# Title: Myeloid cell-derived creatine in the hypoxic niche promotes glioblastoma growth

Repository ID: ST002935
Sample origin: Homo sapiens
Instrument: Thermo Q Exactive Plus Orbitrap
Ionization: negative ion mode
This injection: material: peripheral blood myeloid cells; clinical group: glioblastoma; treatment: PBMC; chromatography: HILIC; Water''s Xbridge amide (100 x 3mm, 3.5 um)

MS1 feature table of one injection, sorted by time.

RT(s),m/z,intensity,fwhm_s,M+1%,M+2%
861,202.0264,2.1e4,32,-,-
863,482.9616,1.0e5,22,-,-
863,119.0421,4.1e4,56,-,-
863,156.9253,2.8e4,20,-,-
863,96.9957,2.5e4,12,-,-
863,87.0202,2.5e4,87,-,-
863,130.0417,2.0e4,12,-,-
865,98.0246,9.0e4,319,-,-
865,402.9960,3.1e4,14,-,-
865,252.9055,2.8e4,22,-,-
865,171.0776,2.7e4,20,-,-
865,119.0216,2.3e4,38,-,-
865,236.9532,1.9e4,24,-,-
865,99.0083,1.6e4,20,-,-
867,305.0690,1.3e5,8,-,-
867,611.1480,9.5e4,8,-,-
867,174.0409,6.7e4,16,-,-
869,118.0300,3.5e4,159,-,-
869,86.0251,2.5e4,73,-,-
871,78.9593,2.2e5,22,-,-
871,119.0307,2.1e5,38,-,-
871,147.0300,8.8e4,101,-,-
871,292.9153,2.3e4,36,-,-
871,192.9585,2.0e4,30,-,-
871,128.0379,2.0e4,16,-,-
871,167.0237,2.0e4,14,-,-
873,270.8983,2.6e4,16,-,-
873,118.0228,2.5e4,20,-,-
873,215.0149,2.4e4,30,-,-
875,91.0313,6.1e4,28,-,-
875,141.0112,3.7e4,60,-,-
875,223.0824,2.6e4,155,-,-
875,157.0437,1.7e4,14,-,-
877,118.8975,7.6e4,10,-,-
877,100.0039,3.6e4,58,-,-
877,119.0496,3.2e4,10,-,-
877,145.0870,1.9e4,14,-,-
879,103.0036,1.2e5,77,-,-
879,112.9856,1.1e5,225,-,-
879,96.9759,5.0e4,24,-,-
879,428.8577,3.1e4,34,-,-
879,96.9439,2.8e4,38,-,-
879,171.1392,2.5e4,32,-,-
879,165.0670,2.2e4,91,-,-
879,123.0563,2.0e4,36,-,-
879,127.0401,1.9e4,20,-,-
881,60.0295,1.8e4,119,-,-
885,60.0199,5.6e4,20,-,-
885,156.9254,3.4e4,145,-,-
885,466.8129,3.3e4,32,-,-
885,82.0301,3.0e4,28,-,-
885,252.9054,2.7e4,42,-,-
885,141.0618,2.1e4,72,-,-
885,116.9287,1.8e4,14,-,-
885,155.0464,1.8e4,20,-,-
885,88.0123,1.5e4,26,-,-
889,313.9312,3.3e4,85,-,-
889,325.1849,2.3e4,26,-,-
889,242.1762,2.0e4,26,-,-
891,173.1045,1.2e5,20,-,-
891,102.0196,8.3e4,335,-,-
891,155.0085,3.1e4,66,-,-
891,158.9954,2.8e4,42,-,-
891,388.8389,2.3e4,16,-,-
891,132.9821,2.2e4,40,-,-
893,119.0310,2.0e5,54,-,-
893,120.0203,1.9e4,26,-,-
893,157.0618,1.9e4,24,-,-
895,131.0827,5.1e4,24,-,-
895,268.9016,3.9e4,54,-,-
895,374.9275,2.8e4,18,-,-
895,132.0304,2.2e4,32,-,-
895,222.9681,2.1e4,26,-,-
895,155.0540,2.0e4,28,-,-
895,99.0084,1.7e4,14,-,-
897,91.0311,5.0e4,14,-,-
897,320.0481,2.9e4,52,-,-
897,97.9731,2.3e4,64,-,-
897,202.0263,2.3e4,26,-,-
897,115.0513,1.8e4,26,-,-
897,145.0870,1.8e4,12,-,-
899,158.9929,5.4e4,68,-,-
899,481.9779,3.3e4,22,-,-
899,99.0086,2.9e4,28,-,-
899,120.0566,2.9e4,38,-,-
899,138.0562,2.4e4,30,-,-
899,233.9788,2.3e4,14,-,-
901,118.8993,3.2e4,14,-,-
901,119.0820,3.2e4,22,-,-
901,172.8994,2.9e4,119,-,-
901,192.9584,2.4e4,20,-,-
901,87.0454,2.1e4,62,-,-
901,151.0513,1.9e4,12,-,-
901,241.0307,1.8e4,14,-,-
901,156.9380,1.4e4,14,-,-
903,127.0402,2.1e4,16,-,-
903,120.0165,1.9e4,14,-,-
903,167.0236,1.7e4,14,-,-
905,144.0456,3.0e4,225,-,-
905,96.9951,2.3e4,159,-,-
905,136.8918,2.1e4,24,-,-
907,145.0983,1.1e5,20,-,-
907,96.9759,5.4e4,36,-,-
907,281.2488,4.3e4,54,-,-
907,299.0062,3.5e4,60,-,-
907,287.9118,2.9e4,109,-,-
907,114.0301,2.6e4,26,-,-
907,121.0415,2.4e4,56,-,-
907,61.9891,2.3e4,10,-,-
909,159.9923,2.9e4,78,-,-
909,94.0298,2.3e4,38,-,-
911,119.0314,2.0e5,18,-,-
911,396.9093,3.8e4,72,-,-
911,155.0464,3.1e4,14,-,-
911,145.0618,2.3e4,30,-,-
911,164.0354,2.0e4,32,-,-
911,306.8354,1.9e4,26,-,-
913,91.0313,6.0e4,22,-,-
913,269.2124,3.1e4,72,-,-
913,82.0414,2.4e4,22,-,-
913,428.8576,2.2e4,16,-,-
915,141.0228,3.3e4,12,-,-
915,99.0199,2.8e4,157,-,-
915,123.9888,2.5e4,87,-,-
915,488.7947,2.4e4,42,-,-
915,94.0387,2.3e4,83,-,-
915,257.0153,2.1e4,18,-,-
917,60.0195,9.0e4,26,-,-
917,119.0501,3.6e4,42,-,-
917,113.0357,3.4e4,109,-,-
917,144.0126,2.8e4,56,-,-
917,74.0330,1.9e4,32,-,-
920,98.9718,1.1e5,107,-,-
920,157.9972,2.0e4,14,-,-
922,176.9494,4.5e4,64,-,-
922,197.0932,3.2e4,28,-,-
922,96.9438,2.4e4,54,-,-
924,95.0251,4.0e4,70,-,-
924,97.9731,2.3e4,10,-,-
924,96.9956,2.2e4,20,-,-
924,96.9443,2.1e4,32,-,-
924,236.9531,1.7e4,14,-,-
926,151.0513,3.4e4,42,-,-
926,120.0166,2.4e4,14,-,-
926,127.0401,2.2e4,30,-,-
926,154.0370,1.8e4,16,-,-
926,185.1184,1.6e4,16,-,-
928,168.0432,4.6e4,48,-,-
928,178.9450,2.4e4,18,-,-
930,132.9819,2.6e4,16,-,-
930,145.0872,2.6e4,30,-,-
930,123.0564,2.4e4,113,-,-
930,325.1849,2.2e4,18,-,-
930,110.8990,2.1e4,50,-,-
932,521.9834,3.5e4,52,-,-
932,82.0301,2.7e4,94,-,-
934,119.0178,2.9e5,10,-,-
934,95.9802,1.9e4,18,-,-
936,78.9592,1.3e5,12,-,-
936,119.0707,8.5e4,56,-,-
936,148.0439,7.3e4,72,-,-
936,234.9755,2.9e4,64,-,-
936,212.9282,2.6e4,74,-,-
936,222.9678,2.3e4,16,-,-
936,196.9447,2.0e4,20,-,-
938,155.0084,4.0e4,22,-,-
938,119.0496,4.0e4,16,-,-
938,311.1689,3.8e4,99,-,-
938,171.0777,3.4e4,99,-,-
938,434.8655,3.2e4,32,-,-
938,314.9806,2.8e4,52,-,-
938,192.9586,2.4e4,32,-,-
938,253.9781,1.7e4,10,-,-
938,115.0513,1.7e4,22,-,-
938,60.0658,1.6e4,16,-,-
940,91.0313,7.6e4,26,-,-
940,88.0124,1.9e4,32,-,-
942,242.0799,1.5e5,60,-,-
942,254.9746,2.7e4,91,-,-
942,125.0434,2.5e4,34,-,-
942,120.0566,2.4e4,16,-,-
942,388.8387,2.4e4,16,-,-
942,118.0228,2.2e4,18,-,-
944,130.0420,3.1e4,107,-,-
944,136.0404,2.7e4,70,-,-
944,120.0166,2.5e4,56,-,-
944,372.8648,2.2e4,20,-,-
944,96.9599,2.1e4,30,-,-
946,96.9754,5.7e4,8,-,-
946,290.8612,3.2e4,24,-,-
948,110.0360,3.0e4,26,-,-
948,197.0933,2.9e4,16,-,-
948,306.8355,2.0e4,22,-,-
950,136.8631,1.7e4,10,-,-
952,118.8995,4.5e4,14,-,-
952,198.9756,4.0e4,36,-,-
952,119.0495,3.9e4,24,-,-
952,116.9286,2.7e4,48,-,-
954,119.0306,2.1e5,28,-,-
954,130.0510,1.8e5,259,-,-
954,141.0113,5.4e4,16,-,-
954,128.0379,2.5e4,24,-,-
954,299.0064,1.9e4,8,-,-
956,196.9842,2.5e4,18,-,-
956,138.0562,2.0e4,28,-,-
956,120.0203,1.9e4,26,-,-
960,96.9663,4.3e4,68,-,-
960,140.9718,1.8e4,68,-,-
960,82.0414,1.6e4,16,-,-
962,294.9604,3.3e4,10,-,-
962,145.0619,2.9e4,111,-,-
962,117.0387,2.2e4,76,-,-
962,241.0306,1.9e4,20,-,-
962,193.0258,1.3e4,16,-,-
962,61.0308,1.3e4,28,-,-
964,119.0205,3.8e4,36,-,-
964,145.0700,2.5e4,76,-,-
964,86.0251,2.3e4,20,-,-
966,320.0479,3.0e4,68,-,-
966,140.0354,2.4e4,30,-,-
966,398.0321,2.1e4,22,-,-
968,119.0314,1.9e5,26,-,-
968,96.9760,5.4e4,113,-,-
968,119.0442,3.1e4,42,-,-
968,242.1764,2.0e4,26,-,-
970,91.0313,6.3e4,26,-,-
970,119.0817,3.4e4,50,-,-
970,119.0505,3.2e4,14,-,-
970,194.9887,1.7e4,24,-,-
970,327.1144,1.6e4,18,-,-
972,119.1716,1.0e5,10,-,-
972,185.1184,2.0e4,16,-,-
972,253.9786,1.7e4,12,-,-
974,192.9586,2.9e4,163,-,-
976,119.0308,1.8e5,60,-,-
976,145.0871,2.8e4,84,-,-
976,202.0267,2.8e4,28,-,-
976,132.0303,1.9e4,22,-,-
978,91.0313,5.8e4,18,-,-
978,151.0401,2.1e4,14,-,-
978,141.0620,1.8e4,52,-,-
978,94.0299,1.4e4,18,-,-
978,96.0091,1.2e4,18,-,-
980,290.8612,2.3e4,26,-,-
980,343.9958,1.7e4,20,-,-
980,171.1391,1.7e4,28,-,-
982,119.0695,9.6e4,60,-,-
982,87.0202,2.6e4,82,-,-
982,60.0295,2.2e4,115,-,-
984,118.9896,3.8e4,54,-,-
984,149.0609,3.0e4,181,-,-
984,97.9731,1.9e4,44,-,-
984,172.8994,1.9e4,52,-,-
986,125.0245,1.9e4,34,-,-
988,165.0670,2.4e4,76,-,-
988,125.0434,2.3e4,22,-,-
988,278.9869,2.1e4,18,-,-
990,84.0095,2.4e4,18,-,-
990,115.0513,1.8e4,16,-,-
990,242.1763,1.7e4,10,-,-
990,99.0084,1.6e4,22,-,-
992,110.8990,3.3e4,56,-,-
992,325.1847,2.2e4,54,-,-
992,252.9055,2.0e4,14,-,-
992,120.0125,1.5e4,22,-,-
994,60.0199,4.9e4,12,-,-
994,100.0402,1.9e4,24,-,-
996,91.0313,5.5e4,16,-,-
996,155.0086,3.7e4,54,-,-
998,120.0566,2.4e4,48,-,-
998,292.9459,2.2e4,22,-,-
1000,335.0517,1.9e4,44,-,-
1002,109.0043,3.3e4,16,-,-
1002,144.0303,3.0e4,237,-,-
1002,171.0776,2.7e4,44,-,-
1002,167.0240,2.3e4,26,-,-
1002,99.0086,2.2e4,10,-,-
1002,132.0667,1.9e4,26,-,-
1002,143.1079,1.8e4,18,-,-
1004,119.0306,1.8e5,28,-,-
1004,102.0560,7.6e4,141,-,-
1004,236.9532,2.2e4,14,-,-
1004,266.0895,2.0e4,24,-,-
1004,331.1277,1.9e4,18,-,-
1004,368.8357,1.7e4,18,-,-
1006,158.9940,2.9e4,32,-,-
1006,212.9282,2.3e4,54,-,-
1008,242.1763,2.0e4,8,-,-
1010,159.0664,3.9e4,80,-,-
1010,74.0330,2.1e4,36,-,-
1012,118.0510,1.7e5,133,-,-
1012,119.0498,3.8e4,34,-,-
1012,136.0405,2.8e4,12,-,-
1012,256.9612,2.2e4,16,-,-
1012,96.9599,1.5e4,12,-,-
1014,171.1392,2.5e4,24,-,-
1014,120.0416,1.9e4,12,-,-
1014,227.2017,1.8e4,22,-,-
1014,274.8875,1.7e4,26,-,-
1016,211.9314,2.4e4,20,-,-
1016,97.9730,2.0e4,10,-,-
1016,252.9245,1.8e4,26,-,-
1016,156.9379,1.6e4,14,-,-
1018,132.8679,8.9e4,44,-,-
1018,87.0454,2.3e4,72,-,-
1018,140.0354,2.0e4,22,-,-
1018,76.9701,1.5e4,22,-,-
1020,120.0165,2.3e4,38,-,-
1020,95.9802,1.8e4,42,-,-
1022,119.0308,1.9e5,38,-,-
1022,119.0001,8.9e4,68,-,-
1022,161.0456,8.7e4,62,-,-
1022,91.0313,6.4e4,28,-,-
1022,374.9275,4.1e4,54,-,-
1022,119.0206,3.7e4,14,-,-
1022,155.0463,3.0e4,48,-,-
1022,89.0021,2.4e4,149,-,-
1022,60.0661,1.6e4,14,-,-
1022,350.8828,1.6e4,34,-,-
1024,102.0559,7.3e4,12,-,-
1024,269.2124,2.7e4,129,-,-
1024,260.9760,2.4e4,78,-,-
1024,159.9924,2.1e4,30,-,-
1024,133.0507,2.0e4,16,-,-
1024,87.0203,1.9e4,26,-,-
1024,268.9016,1.7e4,16,-,-
1024,278.9866,1.6e4,30,-,-
1026,96.9438,1.7e4,46,-,-
1028,78.9593,8.0e4,74,-,-
1028,197.0932,2.4e4,94,-,-
1028,267.0907,2.1e4,32,-,-
1028,89.1135,1.3e4,16,-,-
1030,143.0544,3.3e4,113,-,-
1030,290.8613,3.0e4,32,-,-
1030,110.8989,2.9e4,30,-,-
1030,120.0566,2.5e4,14,-,-
1030,118.0228,2.1e4,72,-,-
1032,102.0559,5.6e4,12,-,-
1032,119.0819,3.1e4,36,-,-
1032,158.9948,3.0e4,38,-,-
1032,130.0590,3.0e4,80,-,-
1032,127.0402,2.8e4,113,-,-
1032,118.9897,2.1e4,16,-,-
1032,117.9758,1.5e4,26,-,-
1034,155.0463,2.5e4,28,-,-
1034,116.9287,2.4e4,96,-,-
1034,99.0084,2.1e4,14,-,-
1034,505.9888,1.9e4,16,-,-
1034,115.0513,1.9e4,20,-,-
1036,119.1730,3.7e4,16,-,-
1036,287.9118,2.9e4,40,-,-
1036,113.0357,2.9e4,56,-,-
1036,214.9495,1.7e4,14,-,-
1038,92.9280,8.0e4,52,-,-
1038,108.9019,4.5e4,64,-,-
1038,125.0245,3.1e4,12,-,-
1038,136.0404,3.0e4,26,-,-
1038,212.9286,1.9e4,18,-,-
1038,141.0621,1.6e4,14,-,-
1038,106.0410,1.6e4,36,-,-
1040,295.0258,5.5e4,26,-,-
1040,294.9607,3.5e4,97,-,-
1040,257.1145,2.8e4,84,-,-
1042,119.0697,8.7e4,44,-,-
1042,254.9750,3.0e4,28,-,-
1042,253.9782,2.8e4,14,-,-
1042,222.9681,2.6e4,106,-,-
1042,125.0434,2.1e4,34,-,-
1042,112.9993,2.0e4,68,-,-
1044,119.0307,1.9e5,48,-,-
1044,171.0776,2.7e4,14,-,-
1044,96.0091,2.2e4,34,-,-
1046,60.0199,5.4e4,22,-,-
1046,185.1183,1.5e4,14,-,-
1048,61.0205,4.9e4,12,-,-
1048,192.0232,2.6e4,22,-,-
1048,174.0410,2.6e4,34,-,-
1048,106.0227,1.6e4,20,-,-
1050,242.1764,2.3e4,32,-,-
1050,140.0356,2.3e4,12,-,-
1050,138.9877,1.7e4,14,-,-
1052,158.9948,3.2e4,16,-,-
1052,120.0204,2.3e4,99,-,-
1052,86.0251,2.1e4,72,-,-
1054,119.0314,1.8e5,24,-,-
1054,338.9894,9.1e4,86,-,-
1054,176.9361,3.0e4,74,-,-
1054,165.0752,2.1e4,18,-,-
1054,202.0264,2.1e4,52,-,-
1054,336.9714,1.9e4,32,-,-
1056,91.0313,6.1e4,24,-,-
1056,133.0510,1.7e4,18,-,-
1058,313.9313,3.7e4,98,-,-
1058,266.0898,2.0e4,12,-,-
1058,146.0250,2.0e4,38,-,-
1060,298.9320,2.9e4,58,-,-
1060,151.0402,2.7e4,36,-,-
1060,335.0516,1.9e4,28,-,-
1060,172.8995,1.5e4,26,-,-
1060,418.0186,1.5e4,18,-,-
